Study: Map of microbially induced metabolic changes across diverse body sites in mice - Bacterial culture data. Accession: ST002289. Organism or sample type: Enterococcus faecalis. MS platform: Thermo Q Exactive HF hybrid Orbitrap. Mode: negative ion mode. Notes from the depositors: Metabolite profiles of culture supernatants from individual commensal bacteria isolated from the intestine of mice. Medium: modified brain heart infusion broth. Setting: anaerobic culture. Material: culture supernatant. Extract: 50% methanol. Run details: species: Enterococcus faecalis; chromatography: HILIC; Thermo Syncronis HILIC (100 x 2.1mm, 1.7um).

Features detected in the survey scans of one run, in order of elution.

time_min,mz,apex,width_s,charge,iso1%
4.90,201.801,7.4e4,18,-,-
4.90,292.869,6.5e4,17,-,-
4.90,89.008,4.5e4,6,-,-
4.90,193.815,4.4e4,17,-,-
4.90,256.022,2.0e4,17,-,-
4.90,248.843,1.8e4,15,-,-
4.90,332.112,1.5e4,5,-,-
4.90,278.062,1.3e4,5,-,-
4.90,187.860,1.3e4,33,-,-
4.90,300.043,1.2e4,6,-,-
4.91,218.816,9.9e4,17,-,-
4.91,344.108,5.5e4,13,1,16
4.91,229.959,3.7e4,25,-,-
4.91,160.007,2.8e4,5,-,-
4.91,366.090,2.3e4,7,-,-
4.91,197.056,2.1e4,6,-,-
4.91,273.985,1.8e4,22,-,-
4.91,231.955,1.5e4,26,-,-
4.91,313.879,1.3e4,16,-,-
4.91,227.996,1.1e4,5,-,-
4.92,244.849,5.2e4,17,-,-
4.92,322.064,1.5e4,5,-,-
4.92,328.150,1.4e4,9,-,-
4.93,300.082,2.0e4,7,-,-
4.94,305.069,5.7e4,4,-,-
4.94,369.114,4.0e4,50,-,-
4.94,283.053,2.6e4,7,-,-
4.94,125.046,2.5e4,6,-,-
4.94,127.051,1.6e4,8,-,-
4.94,285.144,1.6e4,11,-,-
4.94,267.856,1.3e4,15,-,-
4.95,220.813,8.8e4,17,-,-
4.95,222.810,2.9e4,16,-,-
4.95,271.129,2.6e4,6,-,-
4.95,264.009,1.9e4,23,-,-
4.95,317.134,1.5e4,10,-,-
4.95,340.150,1.2e4,5,-,-
4.95,200.804,1.0e4,11,-,-
4.96,142.050,4.1e4,9,-,-
4.96,374.129,3.0e4,11,-,-
4.96,196.810,1.3e4,18,-,-
4.96,117.030,1.3e4,5,-,-
4.96,175.957,1.3e4,30,-,-
4.98,345.129,2.3e4,6,1,19
4.99,185.949,2.6e4,9,-,-
4.99,74.024,1.3e4,6,-,-
5.00,181.071,1.6e4,4,-,-
5.01,241.082,8.9e4,6,1,11
5.01,373.123,8.0e4,5,-,-
5.01,132.030,3.9e4,16,-,-
5.01,319.095,3.7e4,4,-,-
5.01,456.179,2.9e4,5,1,26
5.01,159.869,2.4e4,6,-,-
5.01,213.888,2.1e4,19,-,-
5.01,235.038,1.4e4,4,-,-
5.01,322.935,1.1e4,24,-,-
5.01,215.885,1.1e4,19,-,-
5.02,249.807,4.5e4,5,-,-
5.02,168.066,1.4e4,8,-,-
5.02,226.082,1.2e4,7,-,-
5.04,223.071,5.6e4,4,-,-
5.04,180.066,4.4e4,4,-,-
5.04,246.061,3.9e4,7,1,10
5.04,275.087,1.6e4,7,-,-
5.04,386.155,1.1e4,6,-,-
5.05,255.821,7.2e4,19,-,-
5.05,380.145,2.2e4,4,-,-
5.05,419.155,1.9e4,5,-,-
5.05,181.071,1.9e4,10,-,-
5.05,375.129,1.8e4,6,-,-
5.05,242.102,1.7e4,13,-,-
5.06,336.119,8.2e4,4,1,14
5.06,257.818,6.1e4,20,-,-
5.06,326.090,2.4e4,4,-,-
5.06,259.815,2.0e4,20,-,-
5.06,118.924,1.8e4,25,-,-
5.06,278.827,1.4e4,20,-,-
5.06,230.012,1.3e4,7,-,-
5.06,353.109,1.1e4,4,-,-
5.07,89.040,4.2e4,6,-,-
5.07,201.039,1.3e4,6,-,-
5.08,159.869,3.5e4,4,-,-
5.10,381.084,1.6e4,7,-,-
5.10,267.072,1.2e4,6,-,-
5.10,230.066,1.1e4,8,-,-
5.11,184.072,8.6e4,5,1,7
5.11,228.098,7.7e4,5,1,10
5.11,187.024,6.7e4,5,1,8
5.11,375.139,1.1e4,4,-,-
5.11,126.067,1.1e4,4,-,-
5.12,89.009,4.4e4,18,-,-
5.12,174.040,3.7e4,7,-,-
5.12,455.213,2.4e4,5,1,24
5.13,84.990,5.4e4,44,-,-
5.13,112.040,3.1e4,5,-,-
5.13,128.062,2.0e4,9,-,-
5.13,220.027,1.6e4,9,-,-
5.13,232.974,1.4e4,22,-,-
5.13,324.933,1.3e4,22,-,-
5.13,110.035,1.2e4,79,-,-
5.13,138.019,1.2e4,86,-,-
5.15,218.066,4.9e4,6,-,-
5.15,258.004,1.5e4,4,-,-
5.15,324.155,1.5e4,7,-,-
5.16,275.102,4.2e4,5,1,13
5.16,290.102,1.6e4,10,-,-
5.17,169.833,3.3e4,18,-,-
5.17,136.861,1.8e4,25,-,-
5.17,169.834,1.4e4,19,-,-
5.17,243.134,1.2e4,11,-,-
5.18,200.056,3.3e4,8,-,-
5.18,562.247,3.2e4,5,1,26
5.18,257.113,1.9e4,5,-,-
5.18,176.056,1.5e4,14,-,-
5.18,157.050,1.0e4,10,-,-
5.20,259.074,2.2e4,6,-,-
5.21,167.836,3.6e4,19,-,-
5.21,284.124,2.6e4,12,1,18
5.21,171.831,1.4e4,20,-,-
5.22,170.056,1.0e5,6,1,4
5.22,134.865,8.0e4,28,-,-
5.22,374.129,4.6e4,50,-,-
5.22,185.949,2.7e4,6,-,-
5.22,146.959,1.6e4,36,-,-
5.22,171.830,1.1e4,21,-,-
5.23,157.061,6.1e4,5,-,-
5.23,136.862,5.2e4,25,-,-
5.23,455.213,1.9e4,5,-,-
5.23,182.056,1.4e4,6,-,-
5.25,190.949,6.0e4,49,-,-
5.25,192.944,2.4e4,46,-,-
5.26,148.979,1.3e4,65,-,-
5.26,575.200,1.2e4,4,-,-
5.27,144.959,3.1e4,35,-,-
5.27,185.027,1.3e4,12,-,-
5.29,222.043,8.1e4,6,1,6
5.29,231.097,7.0e4,7,1,8
5.29,310.064,2.5e4,10,-,-
5.29,278.069,1.4e4,5,-,-
5.30,129.019,7.3e4,5,-,-
5.30,101.024,2.2e4,11,-,-
5.30,85.029,2.0e4,5,-,-
5.30,111.008,1.6e4,5,-,-
5.32,160.841,8.8e4,21,-,-
5.32,162.838,8.2e4,20,-,-
5.32,225.061,7.5e4,7,1,7
5.32,269.086,3.3e4,8,-,-
5.32,215.032,3.2e4,8,-,-
5.32,226.035,2.6e4,7,-,-
5.32,164.835,2.4e4,16,-,-
5.32,161.045,2.2e4,14,-,-
5.32,356.145,1.9e4,5,-,-
5.32,258.936,1.3e4,47,-,-
5.32,308.097,1.2e4,7,-,-
5.32,143.034,1.2e4,11,-,-
5.34,254.066,3.1e4,7,-,-
5.34,263.102,1.5e4,7,-,-
5.35,113.024,1.8e4,11,-,-
5.36,356.254,4.8e4,4,1,21
5.36,164.057,1.8e4,4,-,-
5.36,111.020,1.4e4,113,-,-
5.37,625.300,3.4e4,5,1,32
5.37,185.949,2.1e4,16,-,-
5.37,277.154,1.0e4,5,-,-
5.40,135.026,2.3e4,11,-,-
5.40,264.071,1.8e4,11,-,-
5.40,157.013,1.5e4,5,-,-
5.40,172.988,1.1e4,9,-,-
5.40,137.022,1.1e4,8,-,-
5.40,114.024,1.0e4,36,-,-
5.41,273.108,6.5e4,5,1,9
5.41,92.929,3.2e4,55,-,-
5.41,296.099,1.8e4,5,-,-
5.41,217.082,1.5e4,5,-,-
5.42,196.072,5.7e4,5,1,6
5.42,282.069,1.8e4,5,-,-
5.42,304.114,1.8e4,5,-,-
5.42,250.059,1.6e4,5,-,-
5.42,260.087,1.3e4,5,-,-
5.42,299.098,1.3e4,5,-,-
5.42,568.260,1.0e4,6,-,-
5.42,372.155,1.0e4,5,-,-
5.44,171.040,4.4e4,11,-,-
5.44,269.038,3.3e4,6,-,-
5.44,225.087,3.1e4,35,1,14
5.44,463.179,2.3e4,5,-,-
5.44,291.097,2.1e4,7,-,-
5.44,505.192,1.8e4,9,-,-
5.44,444.160,1.1e4,7,-,-
5.45,345.092,6.3e4,8,1,14
5.45,161.056,1.9e4,7,-,-
5.45,560.234,1.2e4,4,-,-
5.46,118.050,2.3e4,7,-,-
5.46,629.265,1.6e4,5,1,35
5.47,344.145,2.0e4,5,-,-
5.49,356.127,9.7e4,6,1,15
5.49,274.056,9.2e4,5,1,9
5.49,222.764,9.1e4,5,-,-
5.49,90.933,8.8e4,58,-,-
5.49,194.923,7.5e4,58,-,-
